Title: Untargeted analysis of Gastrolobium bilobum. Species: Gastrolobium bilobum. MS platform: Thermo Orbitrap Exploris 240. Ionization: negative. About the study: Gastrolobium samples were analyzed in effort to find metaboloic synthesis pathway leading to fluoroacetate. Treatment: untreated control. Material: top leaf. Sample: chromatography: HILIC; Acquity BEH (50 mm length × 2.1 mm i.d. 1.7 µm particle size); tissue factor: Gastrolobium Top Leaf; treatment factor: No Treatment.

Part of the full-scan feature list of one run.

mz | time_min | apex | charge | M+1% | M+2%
221.082 | 0.23 | 8.3e5 | 1 | 11 | -
229.145 | 0.24 | 1.0e6 | 1 | 11 | -
219.015 | 0.24 | 3.5e7 | 1 | 8 | 1
236.005 | 0.24 | 1.5e7 | 1 | 7 | 2
208.986 | 0.24 | 6.8e6 | 1 | 6 | 31
287.002 | 0.24 | 6.6e6 | 1 | 10 | 2
242.176 | 0.24 | 3.8e6 | 1 | 14 | -
129.019 | 0.24 | 2.0e6 | 1 | 5 | -
336.999 | 0.24 | 1.4e6 | 1 | 9 | -
347.026 | 0.24 | 9.6e5 | - | - | -
162.903 | 0.24 | 8.6e5 | - | - | -
91.004 | 0.24 | 4.6e7 | 1 | 3 | -
347.135 | 0.25 | 2.9e6 | 1 | 16 | -
228.161 | 0.25 | 1.3e6 | 1 | 13 | -
300.921 | 0.25 | 1.3e6 | - | - | -
215.129 | 0.25 | 8.6e5 | 1 | 14 | -
256.041 | 0.25 | 7.6e5 | 1 | 14 | -
173.118 | 0.25 | 2.0e7 | 1 | 9 | 1
325.184 | 0.25 | 1.3e6 | 1 | 19 | -
343.213 | 0.25 | 8.6e6 | 1 | 20 | 3
171.066 | 0.25 | 1.4e6 | 1 | 8 | -
329.197 | 0.25 | 1.3e6 | 1 | 16 | -
311.169 | 0.25 | 1.2e6 | 1 | 17 | -
201.113 | 0.25 | 7.9e5 | 1 | 12 | -
112.986 | 0.26 | 5.1e6 | - | - | -
189.077 | 0.26 | 1.1e6 | 1 | 10 | -
269.139 | 0.26 | 1.0e6 | 1 | 15 | -
187.098 | 0.26 | 6.3e7 | 1 | 10 | 1
157.051 | 0.26 | 2.7e7 | 1 | 7 | -
245.097 | 0.26 | 4.2e6 | 1 | 9 | 3
113.061 | 0.26 | 1.5e6 | - | - | -
301.091 | 0.26 | 1.3e6 | 1 | 14 | -
225.113 | 0.26 | 1.1e6 | 1 | 14 | -
375.203 | 0.26 | 8.0e5 | 1 | 23 | -
358.078 | 0.26 | 3.6e6 | - | - | -
250.093 | 0.26 | 8.1e5 | 1 | 20 | -
91.004 | 0.27 | 4.4e7 | - | - | -
173.082 | 0.27 | 9.1e6 | 1 | 9 | -
263.016 | 0.27 | 5.1e6 | 1 | 7 | -
200.020 | 0.27 | 2.0e6 | 1 | 10 | -
388.125 | 0.27 | 1.7e6 | 1 | 16 | -
314.013 | 0.27 | 1.6e6 | 1 | 8 | -
137.024 | 0.27 | 1.2e6 | - | - | -
421.187 | 0.27 | 1.1e6 | 1 | 18 | -
235.997 | 0.27 | 1.0e6 | - | - | -
255.129 | 0.27 | 9.3e6 | 1 | 10 | 4
318.124 | 0.27 | 3.1e6 | - | - | -
249.153 | 0.27 | 1.9e6 | - | - | -
394.173 | 0.27 | 8.5e5 | - | - | -
382.129 | 0.27 | 5.8e6 | 1 | 14 | -
365.139 | 0.27 | 8.3e5 | - | - | -
331.178 | 0.27 | 7.3e5 | - | - | -
193.090 | 0.27 | 7.8e6 | 1 | 9 | 5
340.118 | 0.28 | 7.5e6 | 1 | 11 | 4
268.031 | 0.28 | 5.1e6 | 1 | 8 | -
319.028 | 0.28 | 2.2e6 | - | - | -
277.123 | 0.28 | 1.6e6 | 1 | 14 | -
236.005 | 0.28 | 1.4e6 | 1 | 7 | -
241.012 | 0.28 | 1.1e6 | - | - | -
219.015 | 0.28 | 8.4e5 | - | - | -
391.116 | 0.28 | 7.5e5 | 1 | 14 | -
91.004 | 0.28 | 4.3e7 | - | - | -
241.899 | 0.28 | 3.4e6 | - | - | -
61.988 | 0.28 | 3.1e6 | - | - | -
214.880 | 0.28 | 6.2e6 | 1 | 3 | 29
132.868 | 0.28 | 7.7e5 | - | - | -
187.861 | 0.28 | 5.2e6 | 1 | 3 | 66
326.073 | 0.28 | 1.4e6 | 1 | 9 | -
82.954 | 0.28 | 8.9e5 | - | - | -
160.842 | 0.29 | 7.9e5 | - | - | -
162.839 | 0.29 | 7.5e5 | - | - | -
61.988 | 0.29 | 3.1e6 | - | - | -
61.988 | 0.30 | 3.1e6 | - | - | -
112.986 | 0.30 | 3.0e6 | - | - | -
115.004 | 0.30 | 1.8e6 | 1 | 6 | -
92.007 | 0.30 | 9.6e5 | - | - | -
115.004 | 0.31 | 1.2e6 | - | - | -
100.934 | 0.31 | 1.1e6 | - | - | -
144.923 | 0.31 | 1.4e6 | 1 | 2 | -
92.007 | 0.31 | 9.0e5 | - | - | -
100.934 | 0.32 | 1.2e6 | - | - | -
219.051 | 0.32 | 8.1e5 | 1 | 9 | -
61.988 | 0.33 | 4.6e6 | - | - | -
231.932 | 0.33 | 6.6e6 | - | - | -
112.986 | 0.33 | 4.5e6 | - | - | -
289.072 | 0.33 | 3.1e6 | 1 | 16 | 2
335.077 | 0.33 | 1.2e6 | 1 | 18 | -
61.988 | 0.34 | 4.5e6 | - | - | -
159.066 | 0.34 | 2.5e6 | 1 | 7 | -
175.061 | 0.34 | 7.7e5 | 1 | 8 | -
173.082 | 0.34 | 7.2e5 | 1 | 9 | -
352.067 | 0.34 | 1.9e6 | 1 | 20 | 4
91.004 | 0.34 | 4.1e7 | 1 | 2 | -
182.989 | 0.34 | 8.9e5 | - | - | -
112.986 | 0.36 | 3.0e6 | - | - | -
157.051 | 0.36 | 2.1e6 | 1 | 8 | -
447.093 | 0.36 | 1.0e6 | 1 | 24 | 5
112.986 | 0.37 | 3.2e6 | - | - | -
91.004 | 0.38 | 4.1e7 | 1 | 2 | -
145.051 | 0.38 | 2.0e6 | 1 | 9 | 1
346.078 | 0.38 | 1.2e6 | 1 | 14 | 4
329.088 | 0.38 | 9.6e5 | 1 | 17 | 4
417.213 | 0.38 | 7.2e5 | 1 | 25 | -
61.988 | 0.38 | 2.9e6 | - | - | -
434.203 | 0.38 | 9.5e5 | 1 | 23 | 5
166.051 | 0.38 | 7.2e5 | 1 | 9 | -
115.004 | 0.39 | 1.1e6 | - | - | -
187.861 | 0.39 | 2.0e6 | - | - | -
189.858 | 0.40 | 1.4e6 | 1 | 3 | 16
61.988 | 0.41 | 1.2e7 | - | - | -
214.880 | 0.41 | 6.7e6 | 1 | 3 | 31
287.089 | 0.41 | 7.7e5 | 1 | 12 | -
61.988 | 0.41 | 2.7e7 | - | - | -
61.988 | 0.42 | 3.7e7 | - | - | -
304.078 | 0.42 | 7.1e6 | 1 | 12 | 2
241.899 | 0.42 | 6.2e7 | - | - | -
240.902 | 0.42 | 9.5e6 | - | - | -
61.988 | 0.42 | 7.1e7 | - | - | -
91.004 | 0.42 | 4.3e7 | 1 | 2 | -
243.899 | 0.42 | 2.3e7 | - | - | -
245.895 | 0.42 | 9.3e6 | - | - | -
239.904 | 0.42 | 3.9e6 | - | - | -
195.906 | 0.42 | 2.6e6 | - | - | -
213.917 | 0.42 | 1.2e6 | - | - | -
248.894 | 0.42 | 2.6e6 | - | - | -
303.887 | 0.43 | 9.0e5 | - | - | -
162.940 | 0.43 | 1.2e6 | - | - | -
250.892 | 0.43 | 1.1e6 | - | - | -
61.988 | 0.43 | 8.1e7 | - | - | -
242.899 | 0.43 | 1.2e6 | - | - | -
124.984 | 0.44 | 2.4e6 | - | - | -
112.986 | 0.44 | 1.2e6 | - | - | -
282.902 | 0.44 | 8.3e5 | - | - | -
286.897 | 0.44 | 8.0e5 | - | - | -
336.879 | 0.44 | 3.2e6 | 1 | 9 | -
265.912 | 0.44 | 1.9e6 | - | - | -
247.892 | 0.44 | 1.4e6 | - | - | -
61.988 | 0.45 | 7.8e7 | - | - | -
241.905 | 0.45 | 9.6e5 | - | - | -
112.986 | 0.45 | 1.2e6 | - | - | -
146.966 | 0.45 | 4.9e6 | - | - | -
248.922 | 0.46 | 1.5e6 | - | - | -
61.988 | 0.46 | 7.3e7 | - | - | -
91.004 | 0.47 | 4.1e7 | - | - | -
91.004 | 0.47 | 4.3e7 | - | - | -
448.183 | 0.48 | 3.0e6 | 1 | 23 | -
315.930 | 0.48 | 1.5e6 | - | - | -
61.988 | 0.49 | 7.2e7 | - | - | -
193.090 | 0.49 | 8.6e5 | 1 | 13 | -
161.914 | 0.49 | 3.3e6 | - | - | -
124.984 | 0.49 | 2.2e6 | - | - | -
244.897 | 0.49 | 1.0e6 | - | - | -
61.988 | 0.49 | 7.1e7 | - | - | -
450.198 | 0.49 | 2.3e6 | 1 | 24 | -
100.934 | 0.50 | 9.1e5 | - | - | -
304.078 | 0.51 | 2.3e6 | - | - | -
91.004 | 0.51 | 4.2e7 | - | - | -
112.986 | 0.52 | 2.0e6 | - | - | -
91.004 | 0.52 | 4.2e7 | - | - | -
216.877 | 0.53 | 1.3e6 | 1 | 3 | -
100.934 | 0.53 | 8.8e5 | - | - | -
112.986 | 0.53 | 2.7e6 | - | - | -
91.004 | 0.54 | 4.1e7 | - | - | -
100.934 | 0.54 | 9.7e5 | - | - | -
418.099 | 0.54 | 9.2e5 | 1 | 18 | -
61.988 | 0.55 | 5.4e6 | - | - | -
187.861 | 0.56 | 1.2e6 | - | - | -
448.182 | 0.57 | 2.2e6 | 1 | 21 | -
112.986 | 0.57 | 3.1e6 | - | - | -
189.858 | 0.57 | 8.1e5 | - | - | -
112.986 | 0.59 | 4.2e6 | - | - | -
92.007 | 0.59 | 9.0e5 | - | - | -
100.934 | 0.59 | 7.5e5 | - | - | -
61.988 | 0.59 | 1.2e7 | - | - | -
190.928 | 0.59 | 1.2e6 | - | - | -
163.040 | 0.59 | 1.2e6 | 1 | 13 | -
217.108 | 0.60 | 9.4e5 | 1 | 12 | -
61.988 | 0.60 | 1.1e7 | - | - | -
231.932 | 0.60 | 6.2e6 | - | - | -
450.198 | 0.62 | 1.0e6 | - | - | -
388.089 | 0.62 | 7.2e5 | 1 | 21 | -
92.007 | 0.66 | 9.1e5 | - | - | -
159.030 | 0.66 | 1.4e6 | 1 | 7 | -
100.934 | 0.67 | 8.1e5 | - | - | -
112.986 | 0.68 | 2.8e6 | - | - | -
91.004 | 0.68 | 4.0e7 | 1 | 2 | 1
477.104 | 0.69 | 9.7e6 | 1 | 26 | -
540.100 | 0.69 | 1.8e6 | 1 | 26 | -
61.988 | 0.69 | 2.1e6 | - | - | -
100.934 | 0.70 | 9.2e5 | - | - | -
175.061 | 0.71 | 3.3e6 | - | - | -
112.986 | 0.71 | 2.7e6 | - | - | -
100.934 | 0.72 | 7.8e5 | - | - | -
112.986 | 0.73 | 2.9e6 | - | - | -
61.988 | 0.73 | 2.3e6 | - | - | -
61.988 | 0.74 | 2.3e6 | - | - | -
187.061 | 0.74 | 2.1e6 | - | - | -
161.082 | 0.74 | 9.2e5 | - | - | -
91.004 | 0.75 | 3.8e7 | - | - | -
100.934 | 0.76 | 7.8e5 | - | - | -
